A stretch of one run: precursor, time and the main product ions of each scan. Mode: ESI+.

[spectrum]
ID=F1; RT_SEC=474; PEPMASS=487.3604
mz, I(rel)
128.953, 0.07
158.964, 0.12
226.955, 0.06
485.298, 0.05
487.363, 1.00

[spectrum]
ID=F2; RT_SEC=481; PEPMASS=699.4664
mz, I(rel)
216.922, 0.04
226.949, 0.10
419.253, 0.02
644.014, 0.02
699.464, 1.00

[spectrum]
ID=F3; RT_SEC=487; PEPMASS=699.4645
mz, I(rel)
90.977, 0.03
128.955, 0.03
158.963, 0.06
200.955, 0.03
226.951, 0.08
362.921, 0.02
699.467, 1.00

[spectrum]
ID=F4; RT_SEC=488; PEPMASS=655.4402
mz, I(rel)
200.952, 0.19
626.408, 0.06
655.441, 1.00

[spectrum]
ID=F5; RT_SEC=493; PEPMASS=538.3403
mz, I(rel)
128.951, 0.03
200.953, 0.30
216.924, 0.06
336.927, 0.04
538.340, 1.00

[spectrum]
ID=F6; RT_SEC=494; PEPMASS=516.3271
mz, I(rel)
174.952, 0.06
200.951, 0.04
309.285, 0.04
516.327, 1.00

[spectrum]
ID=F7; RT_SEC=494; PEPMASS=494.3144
mz, I(rel)
158.964, 0.06
226.950, 0.04
494.314, 1.00

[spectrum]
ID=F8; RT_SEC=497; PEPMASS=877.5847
mz, I(rel)
200.952, 0.02
216.925, 0.01
226.954, 0.02
336.928, 0.02
437.188, 0.01
875.564, 0.01
877.586, 1.00

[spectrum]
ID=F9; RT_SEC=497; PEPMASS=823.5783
mz, I(rel)
158.966, 0.01
200.955, 0.01
216.928, 0.01
218.917, 0.01
226.954, 0.01
309.279, 0.03
823.576, 1.00

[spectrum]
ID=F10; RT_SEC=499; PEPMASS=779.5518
mz, I(rel)
128.954, 0.01
301.215, 0.01
309.281, 0.01
378.921, 0.01
776.526, 0.01
779.549, 1.00

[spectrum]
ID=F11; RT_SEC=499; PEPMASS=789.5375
mz, I(rel)
174.953, 0.01
200.951, 0.01
310.929, 0.01
789.534, 1.00

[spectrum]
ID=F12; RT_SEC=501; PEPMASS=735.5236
mz, I(rel)
200.953, 0.01
309.276, 0.01
336.925, 0.01
735.524, 1.00

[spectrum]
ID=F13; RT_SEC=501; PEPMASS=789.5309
mz, I(rel)
158.963, 0.11
190.922, 0.06
200.950, 0.19
226.955, 0.13
242.941, 0.11
310.930, 0.15
336.933, 0.08
378.913, 0.21
401.295, 0.09
446.903, 0.05
787.485, 0.11
789.534, 1.00

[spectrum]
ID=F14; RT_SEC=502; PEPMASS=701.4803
mz, I(rel)
90.975, 0.01
128.952, 0.01
158.964, 0.03
226.950, 0.05
310.281, 0.01
701.481, 1.00

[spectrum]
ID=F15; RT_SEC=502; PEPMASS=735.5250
mz, I(rel)
190.924, 0.05
200.952, 0.13
216.919, 0.08
226.952, 0.05
326.897, 0.08
336.926, 0.07
394.883, 0.09
735.522, 1.00

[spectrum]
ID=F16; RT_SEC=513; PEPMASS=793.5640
mz, I(rel)
120.988, 0.05
158.965, 0.11
200.951, 0.14
216.925, 0.05
226.952, 0.16
682.832, 0.05
793.566, 1.00

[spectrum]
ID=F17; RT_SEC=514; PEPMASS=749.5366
mz, I(rel)
158.963, 0.06
216.920, 0.11
226.951, 0.10
352.895, 0.03
749.539, 1.00

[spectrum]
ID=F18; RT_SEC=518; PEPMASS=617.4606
mz, I(rel)
289.944, 0.04
331.953, 0.05
351.959, 0.03
353.957, 0.04
393.970, 0.15
413.978, 0.05
415.975, 0.06
455.985, 0.09
457.984, 0.04
475.997, 0.09
477.989, 0.18
540.008, 0.48
558.016, 0.20
617.462, 1.00

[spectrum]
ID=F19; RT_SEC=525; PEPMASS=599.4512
mz, I(rel)
128.953, 0.02
190.923, 0.02
200.951, 0.15
311.295, 0.02
312.327, 0.02
394.888, 0.01
596.600, 0.02
597.304, 0.01
599.450, 1.00

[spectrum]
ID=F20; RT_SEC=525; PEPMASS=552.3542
mz, I(rel)
90.976, 0.15
140.067, 0.11
158.962, 0.27
184.887, 0.13
216.924, 0.14
226.950, 0.21
550.626, 1.00
552.357, 0.80

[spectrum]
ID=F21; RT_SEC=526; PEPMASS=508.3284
mz, I(rel)
184.887, 0.16
256.262, 0.11
508.330, 1.00

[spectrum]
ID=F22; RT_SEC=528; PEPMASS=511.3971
mz, I(rel)
184.887, 0.05
256.264, 0.10
283.264, 0.05
508.330, 0.04
509.313, 0.06
511.396, 1.00

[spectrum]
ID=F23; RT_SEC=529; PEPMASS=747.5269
mz, I(rel)
90.979, 0.02
140.065, 0.02
158.966, 0.03
200.951, 0.12
226.951, 0.03
336.925, 0.04
404.914, 0.01
472.907, 0.01
747.522, 1.00

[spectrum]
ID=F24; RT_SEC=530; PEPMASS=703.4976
mz, I(rel)
158.963, 0.04
200.952, 0.02
216.926, 0.02
226.951, 0.15
294.864, 0.02
300.897, 0.02
699.981, 0.01
700.480, 0.02
703.496, 1.00

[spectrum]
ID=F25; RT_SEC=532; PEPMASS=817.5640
mz, I(rel)
90.977, 0.01
140.071, 0.01
158.966, 0.01
216.925, 0.03
226.950, 0.05
336.924, 0.01
817.564, 1.00

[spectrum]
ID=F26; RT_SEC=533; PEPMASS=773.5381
mz, I(rel)
200.951, 0.02
226.951, 0.10
329.245, 0.05
368.885, 0.02
430.917, 0.02
773.539, 1.00

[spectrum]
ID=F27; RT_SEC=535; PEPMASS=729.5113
mz, I(rel)
200.953, 0.03
216.923, 0.04
226.950, 0.10
252.878, 0.06
320.863, 0.11
321.868, 0.03
336.930, 0.04
388.851, 0.05
556.879, 0.03
664.433, 0.04
727.490, 0.04
729.511, 1.00

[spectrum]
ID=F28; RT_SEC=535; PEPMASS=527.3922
mz, I(rel)
132.988, 0.03
158.962, 0.03
184.889, 0.14
200.953, 0.03
252.878, 0.06
320.858, 0.04
525.292, 0.07
527.392, 1.00

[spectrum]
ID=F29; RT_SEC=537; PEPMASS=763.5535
mz, I(rel)
80.948, 0.01
140.067, 0.01
158.961, 0.01
200.952, 0.03
216.924, 0.04
218.917, 0.03
226.950, 0.08
352.898, 0.01
420.884, 0.01
763.555, 1.00

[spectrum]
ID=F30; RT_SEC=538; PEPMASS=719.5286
mz, I(rel)
90.977, 0.01
158.963, 0.01
174.954, 0.02
184.893, 0.01
200.952, 0.02
216.922, 0.01
226.952, 0.01
242.938, 0.01
252.879, 0.01
310.923, 0.02
320.865, 0.01
378.825, 0.01
378.918, 0.02
719.530, 1.00

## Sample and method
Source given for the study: Marine Sediment
MS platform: impact
This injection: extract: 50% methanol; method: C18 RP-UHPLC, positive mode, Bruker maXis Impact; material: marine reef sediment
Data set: SEED Sediment Samples Dec 2018
Keywords: Marine Sediment, Reef, Soil
